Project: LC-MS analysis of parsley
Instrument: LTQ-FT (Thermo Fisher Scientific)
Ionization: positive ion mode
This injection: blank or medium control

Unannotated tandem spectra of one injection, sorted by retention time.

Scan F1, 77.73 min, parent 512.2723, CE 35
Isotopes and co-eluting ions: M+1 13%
209.1608 19
223.1532 19
236.9440 13
324.2544 24
345.3708 15
350.1080 21
410.3811 21
465.4258 20
468.3295 17
471.0586 24
477.2471 25
485.3119 20
494.1940 100
495.2425 42

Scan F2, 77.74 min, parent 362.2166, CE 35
115.9635 8
154.0344 7
191.0485 9
227.2460 12
255.1215 13
261.2388 14
288.0986 14
295.2185 8
296.1054 6
313.2048 12
324.3470 8
343.6532 7
344.3327 100
345.1878 13

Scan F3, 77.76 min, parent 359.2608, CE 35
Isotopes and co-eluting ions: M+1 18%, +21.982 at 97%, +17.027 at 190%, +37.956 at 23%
135.0931 4
151.0356 3
187.1307 2
247.3031 4
251.1797 6
265.2444 4
270.9575 6
285.2183 4
294.7141 3
299.2613 2
323.3426 4
340.7600 9
341.3764 100
342.2915 4

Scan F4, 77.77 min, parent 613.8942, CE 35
254.8372 41
309.2380 27
310.9920 28
350.8536 38
362.1277 28
423.3798 45
441.3683 59
465.4061 29
482.4432 25
499.3417 28
523.0084 31
553.4179 39
595.5853 100
596.5817 41

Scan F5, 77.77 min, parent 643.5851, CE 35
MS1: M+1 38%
237.1019 40
319.0121 54
325.1777 35
399.2986 35
409.9561 44
423.0184 29
457.1890 53
461.3102 29
463.8361 47
555.6026 68
583.4352 52
585.5391 55
597.2016 67
626.0652 100

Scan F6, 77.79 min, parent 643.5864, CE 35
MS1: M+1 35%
197.1011 30
213.2387 34
313.3903 38
339.2570 27
367.2437 27
383.1625 31
411.3094 34
425.1033 50
439.5235 26
495.3740 32
513.2780 43
562.9184 33
569.2288 79
625.4937 100

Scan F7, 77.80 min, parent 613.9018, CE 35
355.2802 69
363.2882 59
369.2365 65
409.1253 40
415.4119 51
423.7515 60
426.3724 38
438.3810 47
483.1407 58
525.7406 62
539.4523 100
583.3710 69
595.1319 87
596.8460 71

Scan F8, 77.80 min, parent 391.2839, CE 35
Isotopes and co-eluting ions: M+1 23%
122.9969 15
149.0588 100
150.0444 39
167.0189 20
167.9242 16
261.1735 11
279.8189 41
325.1728 10
333.3781 12
343.3409 12
354.2729 9
356.8758 8
374.2236 15
375.1085 30

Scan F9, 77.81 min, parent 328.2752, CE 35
110.9609 2
129.0723 2
130.0039 3
144.0394 3
156.0709 2
214.1717 3
228.1747 3
251.3092 4
251.9886 7
282.3380 6
292.9691 2
297.1619 2
310.1577 100
311.0086 10

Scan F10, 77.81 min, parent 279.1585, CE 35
149.0760 20
193.0331 84
204.9552 53
207.0689 26
209.0167 17
221.0411 53
233.2362 14
235.0045 100
236.1726 10
237.1505 12
243.2149 10
252.9761 21
261.2041 67
263.0035 44

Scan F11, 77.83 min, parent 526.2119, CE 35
270.3143 29
317.0953 65
327.2751 29
337.1368 58
448.4426 28
459.3458 29
468.7214 79
470.3298 31
481.4710 29
484.6627 36
490.5503 60
507.6157 52
508.3881 100
509.0476 53

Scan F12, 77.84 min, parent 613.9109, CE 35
277.2582 69
310.9548 46
319.3068 43
327.3062 31
341.0322 33
437.4870 30
453.4844 37
483.2898 46
522.2122 39
539.4529 34
581.2330 32
595.3611 100
596.2570 54
604.2954 40

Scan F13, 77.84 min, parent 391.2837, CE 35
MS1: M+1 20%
149.0543 100
150.0558 61
166.9079 13
169.0710 13
193.0326 11
278.8712 14
279.8821 33
341.2366 14
343.1714 18
347.1843 13
356.4136 16
374.4128 87
375.1156 56
383.8298 19

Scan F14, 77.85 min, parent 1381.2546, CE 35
1334.4558 100

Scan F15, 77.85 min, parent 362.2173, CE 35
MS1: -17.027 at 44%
156.1253 6
169.1695 7
237.1870 5
238.2247 9
246.2547 8
248.0620 5
295.8788 6
298.7994 7
301.9467 6
313.1591 25
318.0461 14
326.3556 7
344.2679 100
344.9325 16

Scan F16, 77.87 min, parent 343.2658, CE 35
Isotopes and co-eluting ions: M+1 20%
307.3122 4
325.2502 100

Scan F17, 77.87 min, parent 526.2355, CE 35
277.2498 25
323.0134 19
353.2390 47
356.4249 19
435.4837 20
436.3482 16
463.3359 34
466.5508 20
467.2192 20
477.2729 40
485.1406 93
502.7726 27
507.7152 100
508.9918 86

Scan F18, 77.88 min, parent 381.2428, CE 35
293.2836 5
301.3560 2
321.2548 2
323.2613 2
335.0698 2
363.2212 100
364.3241 2

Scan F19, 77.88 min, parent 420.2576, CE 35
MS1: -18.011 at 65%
136.9597 15
171.0436 14
195.0988 14
267.0782 17
279.2813 12
306.0706 17
332.3329 29
336.7863 13
345.9099 32
371.1164 24
384.9662 14
398.4805 17
402.3507 100
403.2288 28

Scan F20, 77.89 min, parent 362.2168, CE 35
190.8692 6
196.0361 5
217.2247 6
255.2078 5
261.9145 10
275.1093 6
286.8875 5
302.3415 16
305.1664 6
312.3740 11
326.1182 11
326.9412 15
330.7891 14
344.2422 100

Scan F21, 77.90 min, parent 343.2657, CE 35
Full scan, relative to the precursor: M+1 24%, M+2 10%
307.3619 3
325.2285 100

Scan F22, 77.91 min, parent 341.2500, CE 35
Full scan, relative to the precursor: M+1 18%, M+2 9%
121.0110 3
135.0731 3
247.2684 5
305.3264 4
323.2133 100

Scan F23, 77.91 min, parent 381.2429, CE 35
233.0672 3
237.2460 2
279.1629 2
293.2559 7
307.2377 5
319.2760 3
321.1544 8
323.0647 7
335.1950 4
363.2420 100

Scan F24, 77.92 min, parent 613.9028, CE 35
271.0613 29
306.9612 40
311.3161 35
351.2402 24
353.3122 26
364.9098 33
367.3342 25
423.2764 43
425.1873 24
483.2280 40
553.3046 25
555.3303 56
578.0950 27
595.5771 100

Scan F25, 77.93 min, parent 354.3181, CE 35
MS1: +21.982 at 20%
270.2551 3
295.3387 7
312.7339 8
313.3683 100
318.1595 3
331.2339 40
336.3276 96

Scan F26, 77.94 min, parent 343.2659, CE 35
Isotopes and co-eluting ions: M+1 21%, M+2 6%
307.2427 4
325.2697 100

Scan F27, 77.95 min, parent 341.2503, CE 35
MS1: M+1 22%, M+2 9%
109.0307 3
121.0855 3
134.9859 4
147.0323 2
305.2578 4
323.2507 100

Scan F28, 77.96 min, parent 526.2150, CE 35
212.0272 25
251.2458 56
279.2585 37
337.2621 52
409.2611 23
437.3508 45
439.4289 45
449.2172 58
465.3047 24
466.6508 33
467.8875 26
508.0637 66
509.1776 100
526.2131 42

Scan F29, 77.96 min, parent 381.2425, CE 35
209.0972 4
223.0041 4
281.2901 2
293.2490 6
317.3478 2
321.3312 5
323.0934 8
335.2328 4
363.3081 100

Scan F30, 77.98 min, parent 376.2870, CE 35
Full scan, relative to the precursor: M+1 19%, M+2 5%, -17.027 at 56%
119.8534 15
123.1118 13
138.0360 12
155.1662 12
197.2180 14
243.1563 21
255.3232 19
304.1205 21
319.1942 44
327.2317 27
332.2187 13
341.0930 55
358.4083 100
359.2381 82

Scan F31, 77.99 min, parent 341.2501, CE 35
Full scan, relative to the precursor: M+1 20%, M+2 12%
109.0855 2
121.0171 3
134.9974 4
245.2108 2
247.2737 4
323.2040 100

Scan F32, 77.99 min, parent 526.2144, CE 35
150.8738 20
253.0432 18
310.0895 23
333.9778 15
338.2697 20
353.2924 33
449.6925 18
465.0170 17
468.2872 26
477.1266 25
490.1494 28
491.1913 19
508.0428 100
509.1866 38

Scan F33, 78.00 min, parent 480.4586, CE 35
181.1808 14
237.0450 14
267.0643 12
294.8577 29
307.7422 13
308.3604 12
378.3509 17
392.2084 18
400.2585 14
420.4418 38
433.9963 14
448.3792 21
462.3315 100
463.0345 46

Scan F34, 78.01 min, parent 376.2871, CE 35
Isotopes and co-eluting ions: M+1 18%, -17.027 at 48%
139.0233 17
141.1513 22
155.1891 13
169.0343 18
219.0198 30
257.1479 27
292.1876 23
293.2327 25
302.2459 30
327.1143 49
330.2693 12
340.9599 42
358.4377 100
359.1826 80

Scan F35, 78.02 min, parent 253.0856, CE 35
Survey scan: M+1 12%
95.0441 5
128.9995 14
150.9789 100
169.0530 6
177.1324 6
179.1262 7
193.1254 5
195.0917 5
197.1189 14
207.0305 7
217.1859 17
225.1057 25
235.0458 27
238.0246 19

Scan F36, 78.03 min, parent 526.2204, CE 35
308.2250 27
324.3239 35
349.2980 27
379.6647 39
391.2408 62
411.4442 40
433.8167 52
437.2642 62
438.1412 34
468.2353 30
508.1434 68
509.2966 42
511.3051 29
516.5952 100

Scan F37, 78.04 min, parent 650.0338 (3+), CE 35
238.2794 35
408.2450 34
414.7635 34
443.1853 50
445.3310 48
457.1768 34
461.9741 40
548.6826 45
561.4919 57
589.4669 100
591.3352 47
606.5515 44
631.0554 84
632.3242 85

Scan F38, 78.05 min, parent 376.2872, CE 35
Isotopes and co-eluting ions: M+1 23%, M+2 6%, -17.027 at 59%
124.9054 10
170.9499 18
183.1751 18
219.9321 21
241.0847 11
255.2928 10
292.2663 14
293.1179 38
302.3071 100
306.9033 9
334.8461 10
341.0355 36
358.3615 89
359.1892 100

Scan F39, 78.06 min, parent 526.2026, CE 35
177.0998 28
278.1301 38
335.7640 27
377.8507 51
395.0808 34
395.8074 47
421.2603 27
422.3524 28
424.3119 23
466.2138 100
467.5091 37
481.4828 33
508.2928 81
509.1582 61

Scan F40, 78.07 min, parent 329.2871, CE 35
145.0404 5
174.9061 12
176.9706 15
181.1005 5
183.0387 8
197.0477 8
251.0620 41
252.9473 95
255.1194 20
287.8371 8
293.3253 5
297.1715 7
311.1333 100
312.2063 4

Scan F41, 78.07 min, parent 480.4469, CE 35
168.9053 38
293.1045 30
365.2502 49
379.1963 27
392.3289 52
422.3208 29
423.3130 36
426.2775 33
431.8929 27
433.9750 33
436.1275 65
445.1336 57
462.4135 100
463.4438 91

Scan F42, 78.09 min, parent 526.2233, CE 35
192.0332 34
305.0611 23
308.3121 24
335.1641 26
394.3045 32
450.9726 74
452.2842 42
454.1323 26
480.0439 46
482.5076 26
484.0413 26
495.3710 34
507.9042 100
509.1564 79

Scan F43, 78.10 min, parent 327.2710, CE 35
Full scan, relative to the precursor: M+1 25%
174.9525 13
177.0132 6
181.1060 6
186.9608 6
197.0766 9
250.8661 43
252.9849 100
255.0161 17
267.1449 6
283.2236 8
297.0421 8
311.2491 87
312.2216 6
320.0122 7

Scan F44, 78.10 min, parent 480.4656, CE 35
252.1444 16
319.2751 23
351.1851 18
392.7209 25
393.3387 20
419.2125 15
420.1487 15
422.1927 19
434.2675 29
437.3323 16
444.2094 39
445.3908 41
462.1820 100
463.2733 96

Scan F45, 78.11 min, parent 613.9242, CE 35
267.3190 21
347.1783 21
351.2983 25
365.1566 42
379.2687 19
396.7244 24
409.3217 27
427.3207 18
465.3018 39
525.3720 44
539.3396 35
553.4937 66
582.0453 27
595.6376 100

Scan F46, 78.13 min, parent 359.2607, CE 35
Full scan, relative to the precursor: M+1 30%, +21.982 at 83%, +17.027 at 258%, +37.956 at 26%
122.9932 3
247.1427 6
265.3317 2
271.0860 3
281.1106 3
287.1372 2
314.3385 10
315.9088 3
323.2447 7
327.3617 4
341.2525 100

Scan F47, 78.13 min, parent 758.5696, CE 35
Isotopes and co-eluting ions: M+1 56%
269.2695 90
281.0564 100
327.0181 76
377.0875 55
496.3940 60
499.4604 37
652.5148 35
658.5705 71
705.2902 78
709.2510 96
723.2361 89
726.5411 45
740.1539 49
741.0313 39

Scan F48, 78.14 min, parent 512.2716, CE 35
193.0866 19
231.1209 17
247.1519 21
256.0711 16
266.3027 21
352.2764 24
366.1418 24
424.3768 41
425.9141 30
452.4720 43
454.2447 34
459.1749 28
480.3728 22
494.2449 100

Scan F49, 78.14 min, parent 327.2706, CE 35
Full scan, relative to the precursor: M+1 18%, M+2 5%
98.9662 6
137.0275 5
174.8427 13
177.0654 10
187.0614 5
197.0991 4
215.2005 5
249.1647 6
250.8290 39
252.9252 86
255.1405 8
283.1048 7
297.0856 7
311.2194 100

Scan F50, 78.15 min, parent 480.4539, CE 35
203.0780 21
277.8918 34
321.1929 20
364.1062 29
381.1258 26
392.3834 19
415.9604 20
417.2160 21
420.4141 29
421.8386 61
444.4573 33
462.2379 76
462.8932 39
463.5284 100

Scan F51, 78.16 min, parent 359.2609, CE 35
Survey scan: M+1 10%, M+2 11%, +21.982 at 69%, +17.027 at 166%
105.9138 3
121.0875 2
135.0473 2
197.0871 2
245.1919 2
265.1791 4
271.2129 3
286.9176 2
313.2109 3
314.2592 8
315.2628 3
323.3792 5
341.3886 100

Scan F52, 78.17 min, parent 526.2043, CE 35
265.0701 32
321.2808 31
367.3243 56
424.2640 34
434.3236 33
437.1738 44
459.3926 30
472.8196 43
475.4792 40
477.5121 38
480.3431 35
507.3983 41
508.4447 100
509.3804 46

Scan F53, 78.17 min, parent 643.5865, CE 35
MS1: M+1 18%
181.0439 43
286.8408 53
307.1031 34
335.1193 55
337.1661 53
367.0518 41
455.2593 35
497.4340 39
569.2668 33
597.1466 36
609.1599 60
611.4124 39
625.7520 100
626.6519 41

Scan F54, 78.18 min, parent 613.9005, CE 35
239.0593 34
283.0610 40
339.1926 73
421.3862 37
423.1975 56
467.3906 30
497.4766 31
535.4654 31
539.5060 36
553.3786 51
554.4438 28
567.5181 48
577.9536 74
595.4361 100

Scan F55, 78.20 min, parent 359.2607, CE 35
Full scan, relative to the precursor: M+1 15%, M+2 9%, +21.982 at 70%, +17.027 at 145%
102.0077 3
105.9639 7
135.1632 2
151.0066 3
200.9836 2
265.3110 7
271.1207 5
285.0436 3
296.0941 4
299.2577 2
302.3287 2
341.3901 100
342.2508 5

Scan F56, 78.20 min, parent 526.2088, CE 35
327.3472 30
351.1676 46
378.4007 18
383.2977 16
451.7169 45
466.3340 37
470.2096 19
477.7065 22
482.8842 28
490.3692 29
501.5503 33
507.4826 31
508.3558 100
509.3109 62

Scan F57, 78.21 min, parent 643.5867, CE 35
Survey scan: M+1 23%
253.3106 64
269.2486 47
335.0162 58
381.2754 50
385.0973 65
427.4795 48
436.9033 51
439.3132 59
441.2119 96
443.4534 71
553.5988 59
555.4536 100
583.3808 83
585.3441 78

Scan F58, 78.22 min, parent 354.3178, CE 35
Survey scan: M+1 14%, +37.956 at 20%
267.0291 3
278.2999 3
280.0756 3
294.6985 3
313.2321 100
330.6929 20
331.3100 22
336.3516 87

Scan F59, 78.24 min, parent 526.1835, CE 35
169.1410 15
295.1337 23
410.1681 32
431.2452 16
465.3563 36
468.6856 15
480.2308 56
482.2351 27
484.3555 22
489.7860 17
497.1068 18
507.9374 100
508.8077 38
509.4129 28

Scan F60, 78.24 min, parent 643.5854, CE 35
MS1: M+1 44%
252.9870 23
327.1401 23
365.1557 21
397.2995 22
437.3116 18
439.1448 19
511.2065 18
513.2487 29
530.3061 24
539.4917 21
555.3057 20
569.5268 23
625.5362 100
626.4537 32

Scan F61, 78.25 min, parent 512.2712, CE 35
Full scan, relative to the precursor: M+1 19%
204.1450 15
226.1001 18
257.1668 15
352.2152 19
362.3846 15
363.2997 44
396.3173 13
426.2434 17
441.3099 13
458.5327 24
465.8174 14
476.7755 37
493.3882 20
494.4225 100

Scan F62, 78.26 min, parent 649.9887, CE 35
202.9414 35
371.0624 36
404.1149 20
417.4549 21
461.3514 17
547.2876 28
589.4696 26
601.4256 21
603.5651 18
607.3106 22
613.2237 22
618.2148 34
631.3859 100
632.2968 25

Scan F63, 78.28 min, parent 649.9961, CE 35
221.1232 16
237.2872 22
335.2224 25
433.2811 30
461.1042 15
475.6907 19
505.5809 18
561.5043 28
572.5493 16
589.4221 54
590.4200 34
605.5740 15
631.4921 100
632.6093 63

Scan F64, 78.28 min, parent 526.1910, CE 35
261.2462 34
265.3116 30
281.1645 27
309.2548 30
378.0784 32
412.3838 40
465.2917 51
466.4725 100
467.5168 27
479.2620 28
491.3531 41
498.1682 32
508.3470 63
509.2906 63

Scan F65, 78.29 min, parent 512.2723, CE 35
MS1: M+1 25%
350.0255 100
384.3043 73
429.1586 53
438.1899 92
452.1807 87
459.3179 55
463.2371 72
471.1772 91
477.4937 69
480.1638 72
481.2822 57
493.3630 73
494.2526 93
495.1232 99

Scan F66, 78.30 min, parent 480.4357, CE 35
164.9867 18
167.1257 18
288.1592 18
378.0212 12
384.0904 24
406.6657 17
433.3655 13
436.2668 11
437.2160 12
444.6706 32
448.6513 8
456.5238 10
462.3441 100
463.3890 28

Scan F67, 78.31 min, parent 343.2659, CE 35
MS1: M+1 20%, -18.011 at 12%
307.2228 3
325.2690 100

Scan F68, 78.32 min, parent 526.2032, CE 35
250.0311 21
300.3140 20
337.2282 46
342.2914 32
367.3222 23
392.4807 17
418.4008 29
425.4349 22
438.2454 25
451.4368 23
465.7250 29
507.5231 79
508.3996 100
509.3364 37

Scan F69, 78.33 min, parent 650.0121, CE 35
184.1003 25
254.2292 25
309.1836 17
383.3099 20
443.3815 24
446.2802 20
517.3671 21
519.4467 20
589.3359 29
590.6083 36
593.6627 19
613.2361 29
631.5563 100
632.8525 23

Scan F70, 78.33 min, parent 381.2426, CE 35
237.0410 3
321.3192 5
323.1879 4
335.4156 2
345.1478 2
363.2067 100

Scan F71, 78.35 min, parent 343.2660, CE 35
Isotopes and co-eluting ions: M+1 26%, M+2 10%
307.2985 4
325.2471 100

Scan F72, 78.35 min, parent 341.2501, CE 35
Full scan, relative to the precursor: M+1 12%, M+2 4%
109.0129 2
120.9833 2
135.0448 3
149.0429 2
161.1332 2
305.2046 2
323.1924 100

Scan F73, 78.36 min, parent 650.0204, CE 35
263.0574 23
317.2443 33
341.3088 29
359.3816 21
427.2208 30
461.4365 41
476.4159 22
550.5445 26
561.3563 42
587.2983 62
603.4837 30
614.0720 29
631.0622 29
631.7918 100

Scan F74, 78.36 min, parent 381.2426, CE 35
195.2021 3
222.9744 3
250.9088 3
293.1728 5
319.1831 7
321.1759 6
323.1463 5
335.1928 7
345.3350 2
362.6661 6
363.3164 100

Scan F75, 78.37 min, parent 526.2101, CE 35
223.1528 24
252.0958 32
277.2858 24
327.3004 21
344.3890 19
349.1642 16
351.2264 27
383.2831 22
463.2239 19
494.3606 27
504.1990 26
507.5558 24
508.4730 100
509.3053 48

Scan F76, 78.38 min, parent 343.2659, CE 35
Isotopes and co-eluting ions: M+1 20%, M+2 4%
307.2559 3
325.2713 100

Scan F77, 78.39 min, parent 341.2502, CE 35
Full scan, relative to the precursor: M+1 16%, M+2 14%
109.0034 2
121.0675 3
135.0659 4
149.1650 2
247.2470 5
305.3527 4
323.1783 100

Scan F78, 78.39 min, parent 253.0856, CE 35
122.9934 4
129.0248 8
137.1219 4
151.0466 100
167.0202 7
177.0060 8
185.1404 4
193.1783 4
195.0932 4
197.0676 9
217.0362 5
225.0864 17
235.1822 43
238.0739 16

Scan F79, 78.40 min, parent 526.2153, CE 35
195.2209 42
310.1240 31
339.1060 36
353.6563 71
356.3864 31
384.2026 63
442.3731 35
444.4199 33
445.3020 36
465.0710 34
468.4491 52
508.0577 100
508.7712 88
509.3880 99

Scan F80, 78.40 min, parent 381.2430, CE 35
193.0092 2
208.9026 3
235.2295 2
293.2768 7
303.2379 2
321.1091 9
323.1737 10
335.2082 2
338.8195 2
363.3171 100
364.2369 4

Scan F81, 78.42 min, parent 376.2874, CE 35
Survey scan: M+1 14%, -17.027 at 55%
126.9592 14
135.0319 8
176.9869 9
208.9556 9
239.1365 16
240.8086 20
272.7051 11
278.0049 7
285.0279 10
319.1771 15
327.3920 7
340.9410 40
358.3359 50
359.1472 100

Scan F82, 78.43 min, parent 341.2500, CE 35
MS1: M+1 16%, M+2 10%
121.0567 3
135.0976 4
247.2486 5
305.2385 2
323.2704 100

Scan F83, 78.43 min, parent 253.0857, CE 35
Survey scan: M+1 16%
103.0621 5
128.9968 14
150.9799 100
154.9700 7
167.0801 8
175.0723 5
195.1484 9
197.0255 14
207.1302 9
210.2080 5
211.0795 6
225.0774 18
235.0309 36
238.0952 15

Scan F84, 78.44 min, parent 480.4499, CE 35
350.3743 21
393.2667 35
406.3858 16
408.2106 19
420.4944 32
422.3653 14
423.3317 28
430.9884 23
439.2821 33
444.9286 31
446.2486 18
462.2419 100
463.2205 17
465.2447 16

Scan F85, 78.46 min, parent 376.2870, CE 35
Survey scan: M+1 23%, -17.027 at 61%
124.8953 11
169.1028 16
201.1379 8
276.2462 12
319.1693 10
325.2383 24
335.2153 14
340.3170 13
341.1529 36
358.3888 100
359.2582 58
367.2575 25
368.8362 22
370.3042 11

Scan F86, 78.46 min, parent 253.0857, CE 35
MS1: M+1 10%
128.9878 16
150.9673 100
153.1886 5
167.0311 8
177.0288 5
192.9765 5
195.1459 7
196.9658 8
206.8793 5
217.1445 6
225.1054 18
235.1936 40
238.1146 20
253.0831 54

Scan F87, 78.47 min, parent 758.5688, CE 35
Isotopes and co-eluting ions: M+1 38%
281.0266 100
387.3856 27
423.4811 23
501.3618 29
511.5056 44
567.0370 73
612.2767 28
629.0949 27
637.2394 37
698.7076 30
699.9437 95
705.2057 40
712.0131 33
716.1135 32

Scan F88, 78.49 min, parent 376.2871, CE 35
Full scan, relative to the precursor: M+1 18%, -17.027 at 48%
140.9608 34
151.0514 15
154.9411 14
161.2037 21
244.0297 24
252.0569 13
255.0641 51
309.1550 15
327.1201 77
340.4012 25
341.2038 56
345.4026 21
358.1646 100
359.1631 88

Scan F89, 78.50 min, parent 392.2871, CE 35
112.9644 9
148.8197 100
149.8941 56
156.9705 21
166.9486 30
167.8291 17
203.0317 9
278.9210 31
320.2474 9
333.7833 13
343.2687 20
351.1786 12
374.3747 59
375.2287 10

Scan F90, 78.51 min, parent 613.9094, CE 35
217.9788 13
233.1999 14
338.3042 18
339.1715 22
365.2717 31
383.8358 15
399.1954 32
427.4448 17
481.4279 25
525.3566 28
539.4052 29
553.2952 18
595.4322 100
596.7679 17

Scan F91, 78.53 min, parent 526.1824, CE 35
306.0560 22
336.6544 41
339.2875 27
377.3649 40
422.4098 31
437.6801 39
451.3669 22
466.4004 28
468.0303 31
489.2148 47
490.1348 46
507.1714 27
508.2365 98
509.1285 100
